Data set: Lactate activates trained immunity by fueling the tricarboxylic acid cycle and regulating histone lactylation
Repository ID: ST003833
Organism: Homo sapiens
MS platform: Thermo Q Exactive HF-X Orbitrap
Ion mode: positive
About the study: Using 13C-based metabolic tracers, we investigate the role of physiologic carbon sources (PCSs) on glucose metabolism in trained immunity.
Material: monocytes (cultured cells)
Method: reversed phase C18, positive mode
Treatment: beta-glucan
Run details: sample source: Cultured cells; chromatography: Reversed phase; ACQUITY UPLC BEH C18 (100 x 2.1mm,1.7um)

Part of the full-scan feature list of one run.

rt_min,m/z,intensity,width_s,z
1.00,1045.1473,1.4e5,3,1
1.00,847.9873,6.5e4,3,1
1.00,840.0422,4.6e4,3,1
1.00,751.0184,4.0e4,3,1
1.00,768.0210,2.4e4,4,1
1.00,651.9751,1.7e4,8,1
1.00,686.0761,1.4e4,4,1
1.00,875.0249,1.3e4,3,1
1.00,936.0045,1.3e4,3,1
1.00,779.0138,1.1e4,4,1
1.00,664.1708,1.1e4,28,-
1.00,851.1011,1.0e4,4,1
1.00,755.0140,7.9e3,3,1
1.00,797.0248,7.8e3,4,1
1.00,672.1067,1.6e4,6,1
1.00,644.0296,8.4e3,5,-
1.00,656.1368,7.8e3,3,-
1.00,665.0998,6.9e3,3,1
1.01,961.2040,1.2e4,5,1
1.01,733.9566,9.0e3,4,1
1.08,663.1408,6.1e4,4,1
1.19,666.0696,6.5e4,9,1
1.19,764.0455,2.7e4,9,1
1.19,669.0787,7.3e3,8,-
1.32,660.9989,6.9e3,19,1
1.89,956.1352,2.2e4,6,-
1.89,736.1364,2.1e4,10,-
1.89,786.0332,1.0e4,11,1
1.90,690.0033,6.5e3,9,-
1.92,858.1583,3.5e4,6,1
1.92,688.0562,1.9e4,8,1
1.92,957.1399,1.3e4,7,1
1.92,889.1548,1.2e4,7,-
1.92,737.1411,7.6e3,10,1
1.92,707.0744,6.1e3,11,1
1.92,722.1208,1.1e4,6,1
1.94,719.0524,8.3e3,11,-
1.94,890.1599,6.2e3,7,-
2.22,652.0714,3.4e4,6,1
2.34,666.1310,4.6e4,18,1
2.38,713.1230,9.8e3,6,1
2.53,665.2251,7.5e3,4,1
2.63,655.1689,6.8e3,4,1
2.72,714.2330,6.2e3,3,1
2.80,654.0944,6.1e3,11,1
2.97,751.2609,7.4e3,4,1
3.02,699.2930,1.9e4,3,1
3.09,764.1601,2.0e4,3,1
3.09,767.1686,7.4e3,2,1
3.10,643.0273,9.4e3,5,1
3.11,656.1359,6.2e3,3,1
3.11,738.2930,9.8e3,3,1
3.17,660.1301,7.2e3,8,-
3.28,717.0815,5.1e4,4,1
3.28,720.0907,6.3e3,5,1
3.28,686.1524,6.3e3,5,1
3.30,760.2761,6.6e3,3,1
3.33,740.2833,9.3e3,5,1
3.43,741.2676,9.7e3,3,1
3.45,663.3228,1.3e4,3,3
3.45,701.3814,6.8e3,4,1
3.46,640.7614,9.2e3,3,2
3.52,761.3765,6.8e3,4,1
3.57,721.2773,9.0e3,4,1
3.60,734.3013,2.9e4,4,1
3.60,655.8193,1.1e4,4,2
3.60,646.1602,1.1e4,4,-
3.64,833.3873,9.7e3,4,1
3.70,788.3820,7.3e3,4,2
3.71,799.0525,1.7e5,5,1
3.71,860.0772,4.8e4,6,3
3.71,897.4043,7.6e3,3,1
3.71,816.3564,7.5e3,6,3
3.71,799.3868,7.9e4,5,1
3.71,799.7211,3.2e4,4,-
3.73,769.3734,2.6e4,6,3
3.73,822.0635,1.4e4,4,3
3.74,653.0084,7.7e3,6,3
3.74,816.0218,7.7e3,4,-
3.76,642.3445,2.4e4,4,1
3.76,697.9929,1.5e4,4,3
3.77,780.3425,1.0e4,4,2
3.77,654.0882,8.1e3,4,2
3.78,665.8086,1.7e4,4,2
3.78,654.3390,1.4e4,5,2
3.79,698.6613,9.0e3,4,-
3.79,708.3572,8.4e3,4,2
3.80,665.3017,8.1e3,4,-
3.80,708.1069,6.5e3,5,1
3.81,838.9055,2.2e4,4,2
3.82,678.7801,1.9e4,5,2
3.82,678.5292,1.5e4,4,2
3.82,661.2958,9.9e3,4,2
3.82,708.6079,7.6e3,5,-
3.83,904.3706,1.2e4,4,3
3.83,665.5527,1.2e4,4,2
3.83,642.2789,7.9e3,4,2
3.84,825.0403,8.9e4,4,3
3.85,674.3335,1.2e4,3,1
3.85,644.2879,6.2e3,4,1
